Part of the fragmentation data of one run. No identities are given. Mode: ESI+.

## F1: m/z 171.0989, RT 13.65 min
<peaks>
#1 80.030=48
#2 89.071=104
#3 171.099=999
</peaks>

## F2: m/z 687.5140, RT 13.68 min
<peaks>
#1 75.026=999
#2 117.073=266
#3 226.180=157
#4 265.107=42
#5 286.219=151
#6 372.234=40
#7 462.426=44
#8 493.352=44
</peaks>

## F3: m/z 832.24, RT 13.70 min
<peaks>
#1 73.047=850
#2 91.057=81
#3 149.045=610
#4 167.055=89
#5 209.011=88
#6 221.084=999
#7 222.086=75
#8 225.043=250
#9 227.022=86
#10 239.095=265
#11 268.977=224
#12 281.050=775
#13 282.052=96
#14 285.009=420
#15 286.010=60
#16 299.061=410
#17 300.062=60
#18 341.017=214
#19 344.975=104
#20 355.069=778
#21 356.067=120
#22 359.025=119
</peaks>

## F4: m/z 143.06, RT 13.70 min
<peaks>
#1 59.061=101
#2 69.045=554
#3 72.959=89
#4 75.026=157
#5 143.063=999
</peaks>

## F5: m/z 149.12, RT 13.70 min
<peaks>
#1 59.049=525
#2 67.089=41
#3 73.065=999
#4 121.028=190
#5 126.942=44
</peaks>

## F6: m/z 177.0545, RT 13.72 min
<peaks>
#1 54.379=44
#2 74.958=57
#3 107.502=58
#4 117.218=54
#5 133.360=58
#6 149.023=999
#7 166.386=72
</peaks>

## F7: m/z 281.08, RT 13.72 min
<peaks>
#1 57.070=54
#2 149.023=496
#3 150.027=521
#4 239.089=72
#5 281.081=999
</peaks>

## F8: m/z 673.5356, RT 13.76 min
<peaks>
#1 75.026=999
#2 93.037=71
#3 117.073=277
#4 286.219=206
#5 304.230=90
#6 328.266=82
</peaks>

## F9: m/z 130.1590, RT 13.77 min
<peaks>
#1 57.070=54
#2 88.112=68
#3 89.059=139
#4 90.030=56
#5 113.964=139
#6 130.159=999
</peaks>

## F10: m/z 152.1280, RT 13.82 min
<peaks>
#1 73.065=999
#2 89.060=597
#3 117.091=219
#4 135.101=341
</peaks>

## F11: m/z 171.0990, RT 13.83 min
<peaks>
#1 52.903=47
#2 54.979=56
#3 89.071=63
#4 171.099=999
</peaks>

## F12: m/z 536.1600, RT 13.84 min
<peaks>
#1 73.047=127
#2 149.045=651
#3 221.085=96
#4 223.064=63
#5 258.246=59
#6 281.051=999
#7 282.053=91
#8 299.061=653
#9 330.299=72
</peaks>

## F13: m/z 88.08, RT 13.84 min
<peaks>
#1 55.034=153
#2 56.010=178
#3 70.065=999
</peaks>

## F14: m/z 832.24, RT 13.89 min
<peaks>
#1 73.047=799
#2 91.057=64
#3 149.045=692
#4 209.012=87
#5 221.084=999
#6 222.086=87
#7 225.042=228
#8 227.021=62
#9 239.095=219
#10 268.978=240
#11 281.051=848
#12 282.051=102
#13 285.009=416
#14 299.061=436
#15 341.016=192
#16 344.976=102
#17 355.069=672
#18 356.070=96
#19 359.026=172
#20 415.036=70
</peaks>

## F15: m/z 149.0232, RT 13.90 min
<peaks>
#1 59.049=522
#2 73.065=999
#3 106.957=66
#4 121.028=91
#5 140.169=41
#6 149.023=787
</peaks>

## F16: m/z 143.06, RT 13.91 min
<peaks>
#1 69.045=863
#2 122.889=150
#3 143.063=999
</peaks>

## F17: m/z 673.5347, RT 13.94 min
<peaks>
#1 75.026=999
#2 93.037=74
#3 117.073=322
#4 286.219=195
#5 304.230=114
#6 328.268=111
</peaks>

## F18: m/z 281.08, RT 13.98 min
<peaks>
#1 64.016=36
#2 68.992=35
#3 121.857=42
#4 139.860=39
#5 149.023=476
#6 150.027=421
#7 239.088=78
#8 281.080=999
</peaks>

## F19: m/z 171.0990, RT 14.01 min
<peaks>
#1 79.956=55
#2 80.060=56
#3 85.100=50
#4 89.071=111
#5 157.842=57
#6 171.099=999
</peaks>

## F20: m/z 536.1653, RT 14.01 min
<peaks>
#1 73.047=107
#2 135.994=88
#3 149.045=458
#4 167.055=88
#5 221.085=90
#6 281.051=999
#7 299.061=494
#8 344.977=88
#9 364.296=80
#10 478.475=76
#11 483.092=89
#12 522.875=78
</peaks>

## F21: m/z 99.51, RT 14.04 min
<peaks>
#1 55.054=352
#2 82.885=145
#3 83.085=999
</peaks>

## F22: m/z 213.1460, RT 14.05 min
<peaks>
#1 56.998=53
#2 62.985=64
#3 69.935=72
#4 86.020=58
#5 171.099=107
#6 213.145=999
</peaks>

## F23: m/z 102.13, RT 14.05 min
<peaks>
#1 58.065=53
#2 59.061=299
#3 60.044=55
#4 74.096=131
#5 102.128=999
</peaks>

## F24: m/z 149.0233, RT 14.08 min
<peaks>
#1 59.049=430
#2 73.065=822
#3 121.028=98
#4 149.023=999
</peaks>

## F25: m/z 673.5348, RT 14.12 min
<peaks>
#1 75.026=999
#2 93.036=72
#3 117.073=288
#4 286.219=198
#5 304.229=87
#6 328.266=88
</peaks>

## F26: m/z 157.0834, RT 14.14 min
<peaks>
#1 60.888=16
#2 74.937=104
#3 115.964=265
#4 157.083=999
</peaks>

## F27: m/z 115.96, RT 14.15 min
<peaks>
#1 58.065=355
#2 60.044=69
#3 75.026=999
#4 88.075=352
</peaks>

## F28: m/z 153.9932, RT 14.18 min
<peaks>
#1 71.940=294
#2 79.997=521
#3 80.995=76
#4 84.994=168
#5 89.002=670
#6 90.001=164
#7 92.005=224
#8 101.011=409
#9 112.967=401
#10 113.963=48
#11 117.959=999
#12 119.957=153
#13 135.970=218
#14 140.975=234
</peaks>

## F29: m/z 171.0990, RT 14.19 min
<peaks>
#1 72.044=163
#2 89.070=51
#3 148.183=48
#4 171.099=999
</peaks>

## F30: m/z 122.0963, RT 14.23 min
<peaks>
#1 56.965=413
#2 61.007=837
#3 70.013=999
#4 77.020=50
#5 79.018=396
#6 86.026=47
#7 122.096=363
</peaks>

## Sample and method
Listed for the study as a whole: Bacteria, Fungi
Acquired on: Q Exactive Plus
Sample: extract: ethanol swab extract; material: surface swab extract (ethanol) of wetted wood coupon; method: reverse phase LC-MS/MS, Q Exactive Plus
Data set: Chemical composition of material extractives influences microbial growth and dynamics on wetted wood materials
Accession: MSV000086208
